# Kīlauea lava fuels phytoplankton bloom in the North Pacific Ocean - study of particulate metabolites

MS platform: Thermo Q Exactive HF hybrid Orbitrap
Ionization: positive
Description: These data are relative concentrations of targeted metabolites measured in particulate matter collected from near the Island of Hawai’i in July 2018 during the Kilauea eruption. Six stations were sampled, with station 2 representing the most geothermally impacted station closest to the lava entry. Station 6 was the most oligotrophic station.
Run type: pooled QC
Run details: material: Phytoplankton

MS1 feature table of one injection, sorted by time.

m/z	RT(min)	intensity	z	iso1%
99.014	2.66	9.8e4	-	-
129.979	2.66	1.3e5	-	-
206.067	2.66	6.6e4	-	-
101.097	2.67	3.6e4	-	-
225.029	2.67	3.4e4	-	-
200.991	2.69	4.2e4	-	-
110.055	2.69	3.5e4	-	-
141.983	2.70	7.4e4	-	-
217.954	2.72	3.3e4	-	-
150.014	2.74	2.6e5	-	-
200.991	2.75	3.9e4	-	-
141.983	2.78	8.4e4	-	-
255.944	2.78	1.2e5	-	-
213.283	2.78	3.4e4	-	-
214.901	2.78	3.3e4	-	-
157.086	2.80	9.6e4	-	-
99.014	2.80	9.1e4	-	-
371.228	2.80	8.5e4	-	-
416.285	2.80	5.8e4	-	-
393.209	2.80	4.3e4	-	-
151.979	2.80	3.7e4	-	-
388.254	2.81	8.0e5	1	18
108.518	2.84	3.5e4	-	-
247.943	2.84	4.3e4	-	-
200.991	2.84	3.9e4	-	-
113.017	2.84	3.6e4	-	-
111.522	2.86	4.0e4	-	-
168.123	2.87	3.3e4	-	-
181.086	2.88	3.8e4	-	-
99.014	2.90	9.4e4	-	-
402.234	2.92	6.7e4	-	-
141.983	2.92	7.2e4	-	-
141.983	2.95	7.3e4	-	-
157.086	2.95	8.6e4	-	-
213.283	2.96	4.0e4	-	-
214.901	2.96	3.8e4	-	-
200.991	2.97	4.5e4	-	-
111.522	2.98	5.9e4	-	-
163.133	2.98	5.7e5	1	9
185.115	2.99	1.2e5	-	-
208.191	2.99	8.6e4	-	-
180.159	2.99	8.2e4	-	-
107.071	2.99	6.2e4	-	-
99.014	2.99	9.2e4	-	-
190.032	3.00	6.7e4	-	-
207.059	3.00	3.5e4	-	-
325.176	3.02	8.1e4	-	-
249.185	3.02	3.4e4	-	-
141.983	3.03	7.0e4	-	-
278.890	3.03	3.8e4	-	-
181.086	3.03	3.5e4	-	-
273.955	3.04	5.1e4	-	-
200.991	3.05	3.5e4	-	-
99.014	3.06	8.9e4	-	-
141.983	3.06	6.5e4	-	-
151.091	3.07	9.8e4	-	-
197.097	3.08	1.2e5	-	-
157.086	3.08	9.8e4	-	-
150.085	3.09	5.1e5	1	10
218.073	3.09	8.4e4	-	-
316.053	3.09	7.3e4	-	-
214.900	3.09	5.5e4	-	-
148.522	3.09	4.1e4	-	-
329.040	3.09	3.6e4	-	-
149.079	3.09	3.5e4	-	-
196.091	3.09	5.3e5	1	11
142.996	3.09	6.4e4	-	-
213.283	3.09	5.7e4	-	-
340.072	3.09	4.5e4	-	-
178.080	3.09	4.2e4	-	-
259.148	3.10	5.3e5	1	14
176.554	3.10	3.7e5	-	-
215.090	3.10	3.0e5	-	-
215.087	3.10	1.4e5	-	-
184.540	3.10	8.3e4	-	-
255.011	3.10	7.4e4	-	-
228.105	3.10	7.3e4	-	-
108.518	3.10	3.8e4	-	-
185.117	3.11	5.5e4	-	-
370.066	3.11	3.8e4	-	-
354.033	3.11	6.4e4	-	-
94.547	3.11	3.8e4	-	-
200.991	3.12	4.6e4	-	-
99.014	3.12	1.1e5	-	-
222.570	3.12	5.5e4	-	-
121.027	3.13	3.5e4	-	-
159.011	3.14	5.9e4	-	-
119.086	3.14	5.4e4	-	-
99.532	3.14	4.0e5	-	-
123.055	3.14	3.5e4	-	-
99.014	3.15	8.6e4	-	-
141.983	3.15	7.3e4	-	-
172.996	3.15	3.5e4	-	-
200.991	3.16	4.4e4	-	-
213.925	3.16	4.2e4	-	-
141.983	3.17	8.8e4	-	-
229.072	3.17	7.0e4	-	-
185.117	3.17	5.2e4	-	-
181.086	3.18	3.3e4	-	-
200.991	3.19	4.1e4	-	-
157.086	3.19	9.0e4	-	-
132.004	3.19	7.1e4	-	-
214.115	3.20	7.3e4	-	-
248.051	3.21	8.9e4	-	-
104.071	3.21	7.6e4	-	-
141.983	3.21	7.0e4	-	-
263.926	3.21	5.3e4	-	-
439.102	3.21	4.7e4	-	-
198.185	3.22	3.5e4	-	-
243.207	3.23	3.2e5	1	16
99.014	3.23	8.7e4	-	-
157.086	3.26	1.1e5	-	-
141.983	3.31	7.8e4	-	-
149.023	3.31	6.8e5	-	-
119.086	3.32	4.3e4	-	-
200.991	3.32	4.1e4	-	-
99.014	3.32	9.3e4	-	-
111.522	3.33	4.0e4	-	-
214.901	3.35	4.0e4	-	-
129.054	3.35	3.8e4	-	-
99.014	3.37	8.4e4	-	-
141.984	3.37	7.1e4	-	-
222.570	3.37	4.7e4	-	-
172.996	3.39	3.4e4	-	-
111.021	3.41	5.1e5	-	-
141.983	3.41	8.3e4	-	-
99.014	3.41	9.2e4	-	-
152.016	3.45	3.3e4	-	-
176.013	3.46	3.5e5	-	-
216.095	3.46	1.2e5	-	-
119.086	3.46	4.1e4	-	-
111.522	3.47	4.1e4	-	-
199.097	3.47	3.3e4	-	-
267.207	3.50	3.5e4	-	-
116.002	3.54	3.3e5	-	-
99.014	3.55	9.7e4	-	-
172.996	3.55	3.4e4	-	-
251.185	3.57	4.6e4	-	-
222.570	3.57	4.5e4	-	-
111.522	3.57	4.1e4	-	-
141.983	3.58	7.8e4	-	-
433.029	3.58	3.5e4	-	-
163.039	3.59	6.2e4	-	-
265.191	3.60	3.8e4	-	-
109.042	3.60	3.3e4	-	-
111.522	3.60	5.6e4	-	-
243.044	3.61	2.3e5	1	12
259.017	3.61	8.2e4	-	-
234.993	3.61	7.3e4	-	-
262.988	3.61	7.2e4	-	-
276.019	3.61	4.8e4	-	-
170.469	3.61	3.4e4	-	-
234.034	3.61	1.1e5	-	-
227.067	3.61	4.3e4	-	-
224.050	3.61	4.3e4	-	-
254.070	3.61	3.5e4	-	-
226.045	3.63	6.1e4	-	-
220.028	3.63	4.5e4	-	-
415.254	3.64	7.8e4	-	-
460.312	3.64	3.5e4	-	-
437.236	3.64	3.3e4	-	-
432.281	3.64	7.8e5	1	17
172.996	3.64	3.7e4	-	-
216.096	3.65	1.4e5	-	-
157.086	3.65	8.7e4	-	-
214.064	3.65	5.3e4	-	-
123.044	3.65	4.7e4	-	-
111.021	3.66	5.6e5	-	-
102.128	3.66	2.1e5	-	-
222.571	3.66	4.3e4	-	-
101.079	3.67	3.5e4	-	-
206.045	3.69	4.6e4	-	-
213.283	3.69	3.9e4	-	-
247.167	3.70	3.6e4	-	-
185.117	3.70	5.3e4	-	-
141.983	3.72	7.9e4	-	-
446.260	3.73	8.0e4	-	-
157.086	3.73	7.6e4	-	-
222.570	3.73	4.7e4	-	-
234.134	3.74	1.1e5	-	-
239.089	3.74	8.8e4	-	-
111.522	3.74	5.0e4	-	-
217.107	3.75	4.5e5	1	12
173.081	3.75	1.1e5	-	-
99.014	3.75	7.9e4	-	-
111.021	3.75	5.9e5	-	-
262.165	3.75	7.8e4	-	-
214.115	3.75	4.0e4	-	-
156.991	3.77	2.5e5	-	-
99.014	3.78	7.8e4	-	-
460.239	3.83	4.5e4	-	-
99.014	3.84	7.2e4	-	-
172.995	3.85	3.3e4	-	-
433.030	3.88	3.3e4	-	-
99.014	3.89	7.1e4	-	-
151.092	3.89	5.1e4	-	-
236.113	3.89	9.2e4	-	-
183.078	3.90	6.8e4	-	-
159.065	3.90	5.5e4	-	-
217.191	3.90	5.0e4	-	-
98.985	3.90	4.6e4	-	-
120.024	3.92	8.4e5	-	-
198.001	3.92	4.6e4	-	-
172.133	3.92	2.3e5	-	-
111.538	3.92	4.1e4	-	-
170.118	3.93	6.2e5	1	8
210.110	3.93	1.1e5	-	-
188.128	3.94	4.3e5	1	11
233.186	3.94	2.4e5	1	10
142.123	3.94	2.3e5	-	-
124.112	3.94	1.2e5	-	-
146.060	3.94	5.7e4	-	-
172.996	3.94	3.5e4	-	-
120.024	3.94	8.0e5	-	-
207.985	3.94	4.8e4	-	-
152.017	3.94	3.3e4	-	-
99.014	3.95	7.5e4	-	-
111.522	3.95	6.2e4	-	-
192.138	3.97	4.5e4	-	-
148.106	3.97	3.7e4	-	-
188.563	3.97	1.5e5	-	-
227.148	3.98	8.3e4	-	-
111.522	3.98	5.4e4	-	-
214.115	3.98	4.7e4	-	-
119.086	3.99	4.7e4	-	-
262.050	3.99	3.7e4	-	-
130.159	4.00	4.2e4	-	-
120.024	4.00	8.3e5	-	-
111.021	4.02	6.1e5	-	-
214.064	4.02	3.9e4	-	-
172.996	4.02	3.7e4	-	-
288.919	4.02	3.7e4	-	-
111.522	4.04	6.8e4	-	-
418.247	4.04	3.3e4	-	-
111.021	4.04	6.3e5	-	-
99.014	4.05	8.1e4	-	-
158.096	4.05	3.3e4	-	-
216.096	4.05	1.2e5	-	-
212.118	4.05	8.2e4	-	-
119.086	4.06	3.8e4	-	-
120.024	4.07	8.5e5	-	-
111.021	4.08	6.0e5	-	-
111.522	4.08	6.5e4	-	-
98.014	4.08	4.0e4	-	-
174.149	4.10	3.5e4	-	-
190.058	4.10	3.4e4	-	-
111.021	4.12	6.3e5	-	-
116.144	4.12	7.3e4	-	-
102.026	4.12	3.3e4	-	-
119.086	4.13	3.9e4	-	-
459.280	4.14	5.0e4	-	-
182.067	4.14	3.4e4	-	-
476.307	4.15	6.8e5	1	21
157.086	4.15	7.7e4	-	-
104.532	4.15	3.3e4	-	-
279.170	4.17	4.7e4	-	-
111.538	4.18	3.6e4	-	-
185.117	4.20	4.2e4	-	-
130.008	4.21	7.0e5	-	-
216.096	4.21	9.9e4	-	-
99.014	4.21	6.5e4	-	-
156.991	4.22	2.7e5	-	-
490.286	4.22	7.2e4	-	-
159.965	4.22	3.7e4	-	-
392.288	4.23	4.3e4	-	-
159.006	4.24	5.9e4	-	-
144.995	4.24	3.7e4	-	-
349.224	4.24	1.0e5	-	-
157.086	4.24	7.4e4	-	-
99.014	4.25	7.3e4	-	-
123.046	4.25	5.0e4	-	-
405.135	4.25	7.4e4	-	-
222.570	4.25	5.5e4	-	-
119.086	4.25	3.4e4	-	-
382.150	4.26	1.0e5	-	-
252.080	4.26	6.9e4	-	-
94.547	4.26	5.4e4	-	-
172.996	4.26	3.8e4	-	-
185.117	4.28	4.3e4	-	-
267.918	4.29	3.7e4	-	-
111.538	4.29	3.7e4	-	-
153.055	4.30	5.7e4	-	-
111.522	4.30	5.7e4	-	-
255.232	4.30	3.3e4	-	-
504.265	4.31	4.2e4	-	-
126.006	4.31	3.9e4	-	-
105.954	4.31	3.3e5	-	-
111.021	4.32	6.9e5	-	-
111.522	4.32	6.4e4	-	-
111.538	4.32	4.1e4	-	-
144.532	4.32	3.5e4	-	-
103.956	4.33	7.3e5	-	-
123.965	4.33	5.3e5	-	-
145.979	4.33	2.1e5	-	-
147.977	4.33	1.1e5	-	-
189.980	4.33	9.7e4	-	-
169.998	4.33	5.3e4	-	-
146.992	4.33	4.0e4	-	-
158.998	4.33	3.7e4	-	-
102.041	4.33	3.5e4	-	-
146.969	4.33	5.2e4	-	-
191.978	4.33	4.3e4	-	-
433.029	4.33	3.6e4	-	-
156.991	4.34	3.1e5	-	-
230.085	4.34	3.4e4	-	-
185.023	4.34	2.6e5	-	-
111.985	4.35	1.6e5	-	-
119.086	4.35	3.6e4	-	-
222.570	4.35	5.7e4	-	-
99.014	4.36	7.0e4	-	-
145.000	4.36	4.4e4	-	-
111.522	4.37	5.4e4	-	-
119.085	4.37	3.6e4	-	-
260.954	4.37	3.4e4	-	-
99.014	4.39	7.0e4	-	-
119.086	4.40	4.1e4	-	-
111.522	4.41	5.9e4	-	-
123.046	4.41	4.4e4	-	-
156.991	4.42	2.7e5	-	-
145.000	4.42	3.7e4	-	-
111.021	4.43	6.6e5	-	-
120.024	4.43	6.1e5	-	-
190.993	4.44	3.3e4	-	-
174.995	4.44	1.5e5	-	-
567.374	4.45	5.5e5	1	33
589.356	4.45	3.3e4	-	-
303.164	4.45	8.2e4	2	50
462.273	4.45	4.0e4	-	-
90.507	4.46	4.0e4	-	-
160.030	4.47	7.7e4	-	-
123.046	4.47	4.7e4	-	-
111.538	4.47	3.5e4	-	-
185.117	4.49	4.2e4	-	-
102.041	4.49	4.0e4	-	-
156.991	4.50	2.6e5	-	-
111.538	4.50	4.1e4	-	-
520.333	4.51	3.9e5	1	26
123.046	4.54	5.6e4	-	-
100.510	4.54	3.6e4	-	-
111.021	4.54	6.7e5	-	-
249.154	4.55	7.1e4	-	-
156.991	4.55	2.8e5	-	-
348.933	4.55	3.5e4	-	-
156.991	4.57	2.7e5	-	-
534.313	4.57	5.9e4	-	-
172.996	4.57	3.5e4	-	-
188.563	4.58	1.8e5	-	-
130.522	4.58	3.3e4	-	-
157.086	4.59	6.8e4	-	-
222.572	4.59	4.6e4	-	-
102.027	4.59	3.4e4	-	-
99.014	4.59	6.0e4	-	-
119.086	4.60	4.1e4	-	-
330.204	4.60	3.7e4	-	-
145.000	4.60	3.5e4	-	-
381.138	4.61	4.2e4	-	-
111.522	4.62	4.8e4	-	-
118.123	4.62	3.6e4	-	-
185.117	4.63	4.6e4	-	-
120.024	4.64	6.3e5	-	-
99.014	4.64	5.7e4	-	-
222.570	4.65	5.3e4	-	-
281.222	4.69	8.9e4	-	-
188.563	4.70	1.3e5	-	-
156.991	4.71	3.0e5	-	-
112.520	4.71	3.4e4	-	-
98.014	4.71	3.3e4	-	-
99.014	4.71	6.3e4	-	-
171.102	4.71	5.1e4	-	-
127.967	4.71	4.7e4	-	-
119.086	4.71	3.4e4	-	-
123.046	4.72	6.7e4	-	-
94.547	4.72	6.5e4	-	-
222.572	4.73	4.2e4	-	-
156.991	4.73	2.8e5	-	-
197.117	4.73	9.0e4	-	-
123.046	4.74	5.2e4	-	-
111.538	4.75	3.7e4	-	-
102.028	4.75	4.3e4	-	-
172.996	4.76	3.4e4	-	-
156.991	4.77	3.0e5	-	-
539.379	4.77	6.7e4	-	-
506.300	4.77	5.1e4	-	-
120.024	4.78	5.1e5	-	-
564.359	4.78	2.2e5	1	28
119.086	4.80	3.5e4	-	-
166.080	4.80	7.2e4	-	-
214.986	4.81	3.5e4	-	-
156.991	4.81	3.1e5	-	-
229.164	4.82	4.4e4	-	-
188.563	4.83	1.5e5	-	-
123.046	4.83	6.8e4	-	-
157.086	4.83	5.9e4	-	-
161.006	4.83	4.5e4	-	-
209.077	4.84	3.5e4	-	-
102.042	4.86	4.7e4	-	-
111.538	4.86	5.2e4	-	-
578.338	4.86	4.2e4	-	-
119.086	4.87	3.3e4	-	-
597.421	4.89	1.9e5	1	30
